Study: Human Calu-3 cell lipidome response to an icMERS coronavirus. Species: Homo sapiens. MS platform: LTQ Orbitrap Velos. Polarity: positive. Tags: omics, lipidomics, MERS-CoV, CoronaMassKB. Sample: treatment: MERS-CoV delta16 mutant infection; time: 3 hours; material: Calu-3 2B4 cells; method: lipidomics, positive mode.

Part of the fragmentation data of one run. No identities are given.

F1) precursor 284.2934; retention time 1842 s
Big peaks, > 40 % at m/z 266.281 / 267.260 / 248.266 / 249.240.
Mid-size peaks, 10–40 % at m/z 227.120.
Small peaks, ≤ 10 % at m/z 213.078 / 164.125 / 163.183 / 143.112 / 150.097.

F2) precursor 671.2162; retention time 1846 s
Big peaks, > 40 % at m/z 653.537 / 613.272 / 611.432 / 586.377 / 652.806 / 635.310.
Mid-size peaks, 10–40 % at m/z 654.547 / 659.594 / 573.644 / 614.316.

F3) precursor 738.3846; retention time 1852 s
Big peaks, > 40 % at m/z 738.386.
Mid-size peaks, 10–40 % at m/z 695.347 / 548.249.
Small peaks, ≤ 10 % at m/z 229.098 / 546.245 / 128.953 / 184.073 / 408.862 / 397.478 / 381.702.

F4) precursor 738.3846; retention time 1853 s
Big peaks, > 40 % at m/z 695.343 / 548.253.
Mid-size peaks, 10–40 % at m/z 720.330 / 653.652.
Small peaks, ≤ 10 % at m/z 694.238 / 708.560 / 549.342 / 721.625 / 652.576 / 680.872.

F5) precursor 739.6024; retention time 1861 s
Big peaks, > 40 % at m/z 723.629.
Mid-size peaks, 10–40 % at m/z 722.640 / 681.688 / 655.480 / 697.440 / 682.742 / 696.282 / 680.537 / 556.616 / 705.643.

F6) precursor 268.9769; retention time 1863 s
Big peaks, > 40 % at m/z 251.152 / 233.139.
Mid-size peaks, 10–40 % at m/z 252.196 / 186.899.
Small peaks, ≤ 10 % at m/z 234.269 / 208.885 / 137.046 / 223.029 / 123.070 / 170.152.

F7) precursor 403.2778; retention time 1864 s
Big peaks, > 40 % at m/z 329.242.
Mid-size peaks, 10–40 % at m/z 137.018 / 403.278.

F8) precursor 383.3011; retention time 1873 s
Big peaks, > 40 % at m/z 365.380 / 323.253 / 354.424.
Mid-size peaks, 10–40 % at m/z 324.284 / 295.279 / 309.306 / 327.312 / 317.369 / 211.176.
Small peaks, ≤ 10 % at m/z 347.313.

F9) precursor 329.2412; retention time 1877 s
Big peaks, > 40 % at m/z 252.980 / 311.116 / 255.076 / 250.945.
Mid-size peaks, 10–40 % at m/z 312.191 / 183.044 / 269.196 / 197.127 / 175.002 / 299.372.

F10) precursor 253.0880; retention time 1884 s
Big peaks, > 40 % at m/z 235.142 / 195.007 / 211.082 / 59.005 / 192.956.
Mid-size peaks, 10–40 % at m/z 196.079 / 236.206.
Small peaks, ≤ 10 % at m/z 123.019 / 137.097 / 175.083.

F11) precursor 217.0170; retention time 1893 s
Big peaks, > 40 % at m/z 157.030 / 155.060 / 199.106 / 173.151.
Mid-size peaks, 10–40 % at m/z 176.031 / 175.092 / 114.934 / 114.151.
Small peaks, ≤ 10 % at m/z 129.025 / 198.250.

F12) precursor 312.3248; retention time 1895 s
Big peaks, > 40 % at m/z 295.268 / 312.323 / 294.149 / 277.191.
Mid-size peaks, 10–40 % at m/z 276.069 / 252.136.
Small peaks, ≤ 10 % at m/z 253.239 / 227.032 / 254.054 / 228.234.

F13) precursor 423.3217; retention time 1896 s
Big peaks, > 40 % at m/z 405.431.
Mid-size peaks, 10–40 % at m/z 363.377 / 382.238 / 406.393 / 387.339 / 361.389 / 351.329 / 414.779.
Small peaks, ≤ 10 % at m/z 365.271 / 377.378.

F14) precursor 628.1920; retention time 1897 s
Big peaks, > 40 % at m/z 611.525 / 371.210 / 610.589 / 609.843 / 341.279 / 593.283.
Mid-size peaks, 10–40 % at m/z 570.295 / 569.433 / 543.003 / 355.158.

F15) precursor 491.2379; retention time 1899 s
Big peaks, > 40 % at m/z 224.978 / 491.238 / 489.223 / 184.889.
Mid-size peaks, 10–40 % at m/z 184.986 / 206.976 / 223.978 / 487.205.
Small peaks, ≤ 10 % at m/z 329.241 / 142.938.

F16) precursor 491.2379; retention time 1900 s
Big peaks, > 40 % at m/z 473.380 / 435.232 / 431.311.
Mid-size peaks, 10–40 % at m/z 206.934 / 184.916 / 489.323 / 474.228 / 329.254 / 402.975 / 433.288.

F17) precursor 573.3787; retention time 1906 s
Big peaks, > 40 % at m/z 555.486 / 513.454.
Mid-size peaks, 10–40 % at m/z 515.446 / 556.581 / 491.505 / 554.528 / 379.289 / 529.560 / 527.564 / 537.508.

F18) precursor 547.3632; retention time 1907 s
Big peaks, > 40 % at m/z 529.405.
Mid-size peaks, 10–40 % at m/z 530.444 / 489.445 / 487.476 / 485.545.
Small peaks, ≤ 10 % at m/z 383.920 / 511.527 / 503.554 / 417.484 / 263.101.

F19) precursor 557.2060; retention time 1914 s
Big peaks, > 40 % at m/z 540.240 / 539.593.
Mid-size peaks, 10–40 % at m/z 357.339 / 183.027 / 340.004 / 538.493 / 472.232 / 497.328.
Small peaks, ≤ 10 % at m/z 499.408 / 452.380.

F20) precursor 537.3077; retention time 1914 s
Big peaks, > 40 % at m/z 537.309.
Mid-size peaks, 10–40 % at m/z 104.107 / 184.073.
Small peaks, ≤ 10 % at m/z 240.099 / 181.026 / 125.000 / 166.062 / 419.851 / 105.110 / 281.049.

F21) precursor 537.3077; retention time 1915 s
Big peaks, > 40 % at m/z 519.380 / 520.233 / 240.129.
Mid-size peaks, 10–40 % at m/z 477.459 / 504.171 / 181.046 / 282.105 / 501.546 / 479.480 / 478.805.

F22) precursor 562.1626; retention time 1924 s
Big peaks, > 40 % at m/z 544.534 / 543.611.
Mid-size peaks, 10–40 % at m/z 361.375 / 502.456 / 517.523 / 501.538 / 545.471 / 362.332 / 503.868 / 519.198.

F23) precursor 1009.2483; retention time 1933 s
Big peaks, > 40 % at m/z 991.845 / 924.449 / 893.549 / 703.237.
Mid-size peaks, 10–40 % at m/z 951.509 / 909.604 / 702.515 / 916.542 / 666.809 / 313.353.

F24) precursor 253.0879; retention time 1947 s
Big peaks, > 40 % at m/z 235.107 / 210.992 / 194.977.
Mid-size peaks, 10–40 % at m/z 192.979 / 217.191 / 196.222 / 236.115.
Small peaks, ≤ 10 % at m/z 178.091 / 207.208 / 176.952.

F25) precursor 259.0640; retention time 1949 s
Big peaks, > 40 % at m/z 241.246 / 217.143 / 199.174.
Mid-size peaks, 10–40 % at m/z 242.137 / 175.124 / 156.966 / 203.114 / 177.171 / 201.936 / 153.169.

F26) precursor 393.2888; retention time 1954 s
Big peaks, > 40 % at m/z 281.206 / 148.949 / 149.936 / 280.141 / 150.961 / 375.307.
Mid-size peaks, 10–40 % at m/z 113.048 / 279.106 / 166.953 / 114.126.

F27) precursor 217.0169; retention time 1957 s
Big peaks, > 40 % at m/z 154.957 / 157.085 / 199.118 / 173.045.
Mid-size peaks, 10–40 % at m/z 175.978 / 158.159 / 159.100.
Small peaks, ≤ 10 % at m/z 174.982 / 146.977 / 198.124.

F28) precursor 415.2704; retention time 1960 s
Big peaks, > 40 % at m/z 415.271 / 302.144 / 301.140.
Mid-size peaks, 10–40 % at m/z 303.146 / 189.016.
Small peaks, ≤ 10 % at m/z 190.019 / 171.005 / 172.008.

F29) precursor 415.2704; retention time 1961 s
Big peaks, > 40 % at m/z 415.273 / 302.148 / 301.114.
Mid-size peaks, 10–40 % at m/z 303.151 / 397.384.

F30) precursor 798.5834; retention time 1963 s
Big peaks, > 40 % at m/z 780.752 / 781.706 / 613.635 / 591.697 / 780.097.
Mid-size peaks, 10–40 % at m/z 184.060 / 738.213 / 599.500 / 712.925 / 762.515.

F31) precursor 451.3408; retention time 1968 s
Big peaks, > 40 % at m/z 433.326.
Mid-size peaks, 10–40 % at m/z 434.368 / 391.338 / 392.416 / 415.310 / 366.891.
Small peaks, ≤ 10 % at m/z 393.295 / 365.956 / 395.246 / 245.135.

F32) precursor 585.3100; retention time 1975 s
Big peaks, > 40 % at m/z 567.255 / 568.328 / 194.967.
Mid-size peaks, 10–40 % at m/z 527.254 / 500.223 / 413.330 / 525.446 / 526.278 / 549.326 / 501.005.

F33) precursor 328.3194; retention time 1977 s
Big peaks, > 40 % at m/z 298.244 / 310.257.
Mid-size peaks, 10–40 % at m/z 311.152 / 252.939 / 250.939.
Small peaks, ≤ 10 % at m/z 268.317 / 292.090 / 299.322 / 212.160 / 254.232.

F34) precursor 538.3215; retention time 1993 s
Big peaks, > 40 % at m/z 477.270 / 538.323 / 167.979 / 104.107.
Mid-size peaks, 10–40 % at m/z 184.073.
Small peaks, ≤ 10 % at m/z 495.281 / 128.953 / 419.848 / 283.046 / 281.050.

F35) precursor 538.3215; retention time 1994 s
Big peaks, > 40 % at m/z 477.327.
Mid-size peaks, 10–40 % at m/z 521.310 / 478.312.
Small peaks, ≤ 10 % at m/z 520.339 / 167.968 / 505.036 / 480.433.

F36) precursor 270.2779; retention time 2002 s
Big peaks, > 40 % at m/z 252.214 / 253.170.
Mid-size peaks, 10–40 % at m/z 207.024 / 235.165 / 270.276 / 127.047.
Small peaks, ≤ 10 % at m/z 233.258 / 123.040 / 158.140 / 175.165.

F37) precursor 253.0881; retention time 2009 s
Big peaks, > 40 % at m/z 168.984 / 196.169 / 108.926.
Mid-size peaks, 10–40 % at m/z 229.923 / 239.918 / 132.963 / 116.968 / 178.158 / 193.003 / 236.200.

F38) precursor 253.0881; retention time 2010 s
Big peaks, > 40 % at m/z 235.170 / 210.940.
Mid-size peaks, 10–40 % at m/z 192.930 / 194.943 / 217.215 / 236.228 / 196.171 / 59.060.
Small peaks, ≤ 10 % at m/z 179.093 / 223.769.

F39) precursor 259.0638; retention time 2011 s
Big peaks, > 40 % at m/z 241.199 / 217.242 / 146.956 / 128.973 / 199.160.
Mid-size peaks, 10–40 % at m/z 175.010 / 242.187 / 231.183 / 201.238 / 215.069.

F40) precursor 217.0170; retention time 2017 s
Big peaks, > 40 % at m/z 157.022 / 199.082 / 173.001 / 155.066.
Mid-size peaks, 10–40 % at m/z 115.001 / 175.933 / 158.018 / 198.168.
Small peaks, ≤ 10 % at m/z 200.078 / 133.080.

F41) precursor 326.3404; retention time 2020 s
Big peaks, > 40 % at m/z 267.210 / 308.207.
Mid-size peaks, 10–40 % at m/z 250.933 / 309.196 / 265.868 / 282.194 / 284.190.
Small peaks, ≤ 10 % at m/z 269.196 / 249.194 / 256.270.

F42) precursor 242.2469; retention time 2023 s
Big peaks, > 40 % at m/z 225.230 / 224.145 / 181.999.
Mid-size peaks, 10–40 % at m/z 183.077 / 184.133 / 199.008 / 102.081 / 200.118 / 170.136 / 185.105.

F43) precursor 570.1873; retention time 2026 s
Big peaks, > 40 % at m/z 521.132.
Mid-size peaks, 10–40 % at m/z 373.126 / 371.084 / 553.378.
Small peaks, ≤ 10 % at m/z 372.131 / 552.461 / 509.439 / 505.207 / 551.439.

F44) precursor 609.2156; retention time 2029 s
Big peaks, > 40 % at m/z 591.602 / 590.622 / 355.128 / 592.397.
Mid-size peaks, 10–40 % at m/z 549.602 / 573.508 / 551.449 / 524.026 / 577.214 / 553.396.

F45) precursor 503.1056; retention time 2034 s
Big peaks, > 40 % at m/z 281.051 / 149.045 / 299.061 / 415.036 / 147.065.
Mid-size peaks, 10–40 % at m/z 326.965 / 344.975 / 221.084 / 341.017 / 348.362.

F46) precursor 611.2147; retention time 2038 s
Big peaks, > 40 % at m/z 356.028 / 593.406 / 355.167 / 594.298.
Mid-size peaks, 10–40 % at m/z 525.937 / 553.514 / 552.656 / 551.548 / 603.184 / 566.766.

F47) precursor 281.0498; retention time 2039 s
Big peaks, > 40 % at m/z 263.212 / 264.265 / 245.262.
Mid-size peaks, 10–40 % at m/z 246.173.
Small peaks, ≤ 10 % at m/z 221.144 / 262.197 / 184.115 / 156.100 / 180.069 / 111.081.

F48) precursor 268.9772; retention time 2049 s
Big peaks, > 40 % at m/z 251.195 / 233.219.
Mid-size peaks, 10–40 % at m/z 187.050 / 252.200 / 234.296.
Small peaks, ≤ 10 % at m/z 223.277 / 122.972 / 227.206 / 177.163 / 163.156.

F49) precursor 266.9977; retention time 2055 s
Big peaks, > 40 % at m/z 224.979.
Mid-size peaks, 10–40 % at m/z 227.925 / 223.978 / 237.921.
Small peaks, ≤ 10 % at m/z 169.086 / 209.914 / 179.035 / 121.101 / 109.101 / 95.085.

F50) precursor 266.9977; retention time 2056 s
Big peaks, > 40 % at m/z 249.218 / 248.244.
Mid-size peaks, 10–40 % at m/z 169.023 / 231.177 / 221.056 / 207.032 / 208.983 / 111.030.
Small peaks, ≤ 10 % at m/z 250.295 / 123.053.

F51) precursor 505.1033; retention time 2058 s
Big peaks, > 40 % at m/z 283.136 / 281.045 / 487.515 / 417.101.
Mid-size peaks, 10–40 % at m/z 282.020 / 486.456 / 343.127 / 489.168 / 496.859 / 461.431.

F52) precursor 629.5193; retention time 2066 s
Big peaks, > 40 % at m/z 629.520.
Mid-size peaks, 10–40 % at m/z 517.396 / 431.336.
Small peaks, ≤ 10 % at m/z 475.397 / 543.460 / 452.973 / 461.333 / 487.398 / 363.273 / 614.498.

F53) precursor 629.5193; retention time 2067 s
Big peaks, > 40 % at m/z 517.410.
Mid-size peaks, 10–40 % at m/z 431.353 / 543.468 / 518.432.
Small peaks, ≤ 10 % at m/z 475.451 / 487.446 / 461.329 / 611.754 / 364.279 / 476.533.

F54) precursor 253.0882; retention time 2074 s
Big peaks, > 40 % at m/z 235.195 / 210.980 / 195.084 / 192.995.
Mid-size peaks, 10–40 % at m/z 59.060 / 236.224 / 196.141 / 217.222 / 151.073.
Small peaks, ≤ 10 % at m/z 138.115.

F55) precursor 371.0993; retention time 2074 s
Big peaks, > 40 % at m/z 195.036 / 116.968.
Small peaks, ≤ 10 % at m/z 268.949 / 352.358 / 128.953.

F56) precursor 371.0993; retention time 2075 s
Big peaks, > 40 % at m/z 353.237 / 259.168 / 329.050 / 352.325 / 355.049 / 128.949.
Mid-size peaks, 10–40 % at m/z 146.993 / 194.960 / 241.222 / 311.087.

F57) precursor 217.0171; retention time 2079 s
Big peaks, > 40 % at m/z 157.047 / 173.181 / 199.153 / 155.031.
Mid-size peaks, 10–40 % at m/z 157.987 / 114.976.
Small peaks, ≤ 10 % at m/z 111.046 / 198.252 / 114.098 / 176.008.

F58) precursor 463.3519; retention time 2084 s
Big peaks, > 40 % at m/z 445.365 / 463.349.
Mid-size peaks, 10–40 % at m/z 446.210 / 403.212.
Small peaks, ≤ 10 % at m/z 379.139 / 405.240 / 404.212 / 389.284 / 407.273 / 387.243.

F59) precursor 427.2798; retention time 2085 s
Big peaks, > 40 % at m/z 269.297 / 409.367.
Mid-size peaks, 10–40 % at m/z 287.210 / 315.221 / 129.044 / 367.186 / 185.116 / 410.426 / 353.319 / 371.371.

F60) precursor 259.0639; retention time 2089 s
Big peaks, > 40 % at m/z 259.065.
Small peaks, ≤ 10 % at m/z 217.018 / 156.960 / 114.913 / 112.908 / 136.994 / 191.997 / 216.810 / 90.078.
